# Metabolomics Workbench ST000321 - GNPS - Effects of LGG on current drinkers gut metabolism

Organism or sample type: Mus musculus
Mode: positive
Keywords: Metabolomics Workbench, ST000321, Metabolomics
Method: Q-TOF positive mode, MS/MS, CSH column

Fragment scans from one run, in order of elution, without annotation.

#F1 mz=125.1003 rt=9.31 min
40.972 (41); 40.988 (22); 43.054 (16); 56.048 (54); 70.066 (52); 81.046 (21); 92.085 (14); 95.058 (33); 96.869 (12); 125.099 (100)

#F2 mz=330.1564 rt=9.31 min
51.028 (11); 59.060 (18); 60.080 (37); 63.045 (10); 67.053 (48); 73.047 (100); 90.876 (11); 102.041 (12); 102.972 (9); 117.100 (11); 186.052 (63); 188.988 (12); 214.003 (13)

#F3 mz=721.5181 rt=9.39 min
59.060 (100); 130.077 (3); 176.923 (3); 312.234 (5); 342.274 (3); 377.171 (4); 382.920 (5); 396.271 (2); 397.278 (46); 431.901 (2); 457.075 (2); 495.181 (2); 536.648 (3); 583.453 (2); 586.328 (2); 610.907 (3); 619.413 (10); 633.371 (5); 640.473 (2); 654.665 (3); 686.155 (4); 712.770 (4)

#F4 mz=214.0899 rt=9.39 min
43.036 (7); 93.058 (58); 106.066 (100); 106.124 (10); 121.070 (7); 126.097 (11); 134.098 (22); 134.135 (6); 142.157 (21); 170.066 (11); 173.090 (10); 178.063 (11); 186.055 (40); 196.079 (12); 214.087 (60)

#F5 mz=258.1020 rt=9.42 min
93.058 (27); 106.066 (100); 106.124 (6); 106.906 (4); 108.090 (6); 110.085 (11); 137.054 (4); 186.047 (9); 223.247 (5); 240.081 (18); 240.154 (6); 240.985 (5)

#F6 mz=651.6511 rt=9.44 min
59.060 (100); 102.970 (4); 103.071 (19); 147.104 (13); 150.925 (8); 259.794 (3); 262.104 (3); 314.728 (3); 322.728 (9); 337.248 (3); 346.359 (3); 349.845 (5); 364.268 (3); 410.253 (3); 445.944 (10); 455.517 (3); 496.576 (4); 505.305 (4); 561.358 (3); 586.857 (7); 591.165 (6); 626.664 (3)

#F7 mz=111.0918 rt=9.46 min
42.034 (9); 52.027 (8); 54.038 (10); 56.050 (100); 68.052 (36); 81.045 (78); 85.993 (4); 95.059 (36); 95.093 (10); 96.070 (79); 96.114 (12); 111.089 (62)

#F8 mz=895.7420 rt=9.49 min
79.052 (19); 81.067 (6); 95.082 (9); 107.084 (7); 123.118 (11); 187.147 (7); 243.211 (11); 243.246 (6); 245.221 (17); 337.279 (10); 597.479 (35); 597.576 (7); 598.493 (36); 599.502 (47); 599.597 (11); 600.501 (7); 799.777 (7); 877.722 (10); 877.766 (7); 878.729 (45); 878.918 (6); 895.734 (100)

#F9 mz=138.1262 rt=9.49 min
79.061 (17); 82.064 (51); 91.053 (100); 93.966 (12); 109.964 (14); 121.102 (52); 121.118 (28)

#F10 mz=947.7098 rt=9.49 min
110.102 (13); 166.092 (3); 216.083 (9); 262.308 (3); 275.304 (3); 309.109 (9); 368.090 (6); 436.893 (3); 461.036 (3); 495.462 (6); 537.177 (3); 604.522 (6); 612.222 (52); 612.352 (6); 612.452 (4); 642.874 (4); 681.714 (4); 727.868 (3); 792.440 (3); 797.197 (3); 823.223 (3); 947.714 (100)

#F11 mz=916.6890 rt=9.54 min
131.062 (1); 261.219 (2); 311.889 (1); 352.250 (1); 380.896 (1); 430.240 (1); 431.811 (1); 508.800 (1); 538.523 (2); 554.133 (1); 591.877 (1); 603.522 (1); 604.572 (1); 615.522 (2); 615.588 (1); 618.483 (1); 619.517 (1); 696.145 (1); 701.549 (1); 821.462 (1); 824.758 (1); 916.689 (100)

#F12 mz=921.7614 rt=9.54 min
45.045 (100); 46.922 (3); 59.062 (15); 59.091 (3); 65.019 (10); 69.041 (4); 133.104 (4); 136.121 (4); 164.101 (3); 219.819 (3); 230.779 (3); 267.178 (2); 404.870 (3); 522.361 (2); 561.275 (2); 650.097 (5); 686.977 (2); 698.770 (6); 711.594 (2); 774.958 (2); 919.029 (2); 921.759 (61)

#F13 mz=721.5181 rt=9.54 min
59.061 (100); 60.081 (5); 68.992 (2); 266.765 (2); 316.277 (2); 334.837 (2); 334.998 (2); 397.152 (2); 397.279 (34); 423.244 (2); 460.779 (3); 514.805 (4); 539.173 (3); 555.940 (2); 599.647 (2); 640.562 (2); 653.523 (8); 653.581 (2); 656.966 (5); 669.500 (2); 679.021 (2); 699.575 (2)

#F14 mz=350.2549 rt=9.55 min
75.915 (6); 87.063 (71); 87.123 (5); 89.067 (6); 108.083 (10); 113.047 (20); 115.093 (100); 117.069 (18); 143.089 (19); 171.129 (14); 175.203 (8); 229.138 (5); 231.886 (5); 241.840 (5); 253.089 (5); 292.225 (7)

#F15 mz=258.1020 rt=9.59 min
59.074 (4); 62.061 (16); 64.038 (4); 74.956 (4); 93.059 (13); 106.067 (100); 109.063 (6); 120.075 (12); 133.010 (11); 166.953 (5); 186.056 (26); 186.853 (3); 188.106 (4); 204.141 (4); 215.194 (3); 222.784 (4); 224.052 (7); 240.084 (6); 240.190 (3); 240.258 (7)

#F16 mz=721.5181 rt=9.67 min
59.061 (100); 60.064 (10); 128.171 (3); 162.149 (4); 292.201 (2); 329.988 (2); 397.272 (25); 663.432 (3); 715.619 (6)

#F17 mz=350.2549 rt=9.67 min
87.061 (62); 87.121 (5); 89.059 (33); 115.058 (14); 115.092 (100); 117.076 (22); 117.134 (5); 120.147 (5); 137.127 (7); 143.087 (9); 143.112 (9); 182.080 (5); 190.967 (4); 202.814 (4); 245.084 (5); 273.041 (4); 299.696 (4); 323.913 (20); 336.091 (5); 341.210 (4)

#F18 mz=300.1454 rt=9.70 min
59.060 (6); 59.091 (3); 79.053 (6); 80.050 (14); 80.080 (5); 89.056 (3); 91.051 (10); 93.052 (6); 93.084 (3); 95.085 (3); 95.118 (3); 106.064 (75); 138.896 (2); 140.911 (2); 147.050 (3); 208.067 (4); 213.235 (2); 264.117 (4); 282.132 (13); 282.167 (7); 283.134 (6); 300.148 (100)

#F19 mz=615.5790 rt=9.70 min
59.058 (15); 69.937 (3); 91.914 (3); 92.974 (3); 158.971 (5); 202.823 (3); 204.092 (3); 216.921 (5); 227.958 (11); 241.181 (9); 284.142 (3); 327.206 (6); 409.193 (3); 497.880 (5); 533.779 (3); 548.893 (3); 550.024 (3); 573.046 (3); 582.331 (3); 588.357 (3); 597.418 (3); 615.584 (100)

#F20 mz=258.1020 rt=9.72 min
55.054 (38); 55.073 (8); 72.087 (30); 80.051 (9); 93.052 (10); 106.066 (100); 106.114 (11); 106.136 (4); 113.058 (7); 132.050 (9); 133.027 (4); 168.039 (16); 168.070 (5); 168.892 (6); 186.061 (13); 191.134 (4); 194.052 (9); 194.770 (7); 194.828 (13); 194.997 (7); 240.096 (7); 250.173 (5)

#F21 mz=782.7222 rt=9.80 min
51.981 (4); 59.002 (2); 59.060 (100); 60.062 (29); 60.082 (11); 169.928 (2); 211.009 (2); 249.846 (2); 377.062 (2); 398.409 (5); 419.340 (3); 434.064 (3); 505.138 (2); 616.699 (2); 642.607 (2); 751.914 (2)

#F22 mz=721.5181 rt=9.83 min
45.030 (6); 46.036 (3); 59.061 (100); 59.087 (12); 125.093 (3); 215.174 (2); 334.703 (3); 335.301 (5); 347.284 (4); 397.271 (22); 397.385 (2); 403.242 (2); 435.159 (2); 612.465 (3); 663.466 (3)

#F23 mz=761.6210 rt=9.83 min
40.976 (7); 67.902 (6); 111.111 (13); 166.944 (17); 166.974 (6); 182.086 (27); 182.130 (7); 275.703 (8); 318.918 (8); 374.355 (7); 399.709 (9); 408.136 (7); 433.415 (7); 439.881 (23); 439.990 (7); 458.230 (7); 473.215 (7); 475.317 (9); 529.368 (7); 598.365 (6); 619.441 (6); 761.619 (100)

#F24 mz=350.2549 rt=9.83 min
45.034 (25); 56.055 (7); 87.062 (26); 89.035 (15); 89.059 (52); 89.092 (5); 115.059 (32); 115.094 (100); 116.088 (37); 117.072 (33); 143.088 (18); 149.898 (13); 158.173 (5); 171.127 (36); 171.178 (6); 217.943 (7); 261.881 (5); 280.231 (5); 290.039 (11); 293.140 (5); 329.873 (6); 335.334 (5)

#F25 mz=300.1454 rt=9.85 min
45.030 (7); 59.060 (6); 89.059 (4); 106.066 (83); 155.948 (2); 165.047 (2); 168.048 (4); 168.866 (4); 174.090 (2); 180.033 (3); 184.023 (2); 236.087 (4); 282.091 (7); 282.138 (18); 282.248 (2); 300.145 (100)

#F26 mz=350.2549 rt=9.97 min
69.018 (7); 87.066 (44); 115.093 (100); 117.077 (24); 143.089 (21); 171.117 (65); 193.770 (7); 197.847 (6); 212.256 (6); 228.783 (8); 230.117 (12); 257.964 (7); 258.159 (10); 277.245 (6); 317.709 (7)

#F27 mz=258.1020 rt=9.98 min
42.033 (15); 43.021 (18); 43.053 (5); 45.043 (12); 45.057 (6); 58.064 (6); 81.993 (5); 93.059 (6); 106.066 (100); 107.067 (9); 110.852 (4); 121.085 (5); 128.068 (6); 133.017 (8); 135.031 (5); 168.045 (19); 186.066 (14); 216.095 (10); 224.054 (20); 240.081 (30); 240.121 (9); 258.102 (51)

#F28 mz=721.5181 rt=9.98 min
59.062 (100); 115.106 (2); 173.934 (4); 190.225 (2); 216.925 (3); 282.279 (3); 397.273 (12); 400.882 (3); 479.425 (3); 607.380 (3)

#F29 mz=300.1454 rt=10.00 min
51.897 (3); 59.061 (7); 61.988 (5); 67.038 (7); 71.061 (8); 93.059 (17); 106.066 (95); 106.120 (4); 107.067 (3); 108.977 (5); 124.916 (4); 147.030 (16); 185.092 (3); 186.058 (4); 186.093 (3); 209.047 (5); 236.087 (5); 238.262 (6); 269.779 (4); 270.099 (5); 282.132 (16); 300.144 (100)

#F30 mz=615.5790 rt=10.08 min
57.070 (9); 89.057 (5); 102.879 (2); 111.123 (10); 213.108 (4); 249.944 (2); 301.939 (2); 351.262 (5); 355.429 (2); 358.859 (2); 361.999 (2); 419.224 (7); 419.266 (3); 466.183 (2); 473.800 (2); 561.030 (2); 615.574 (100)
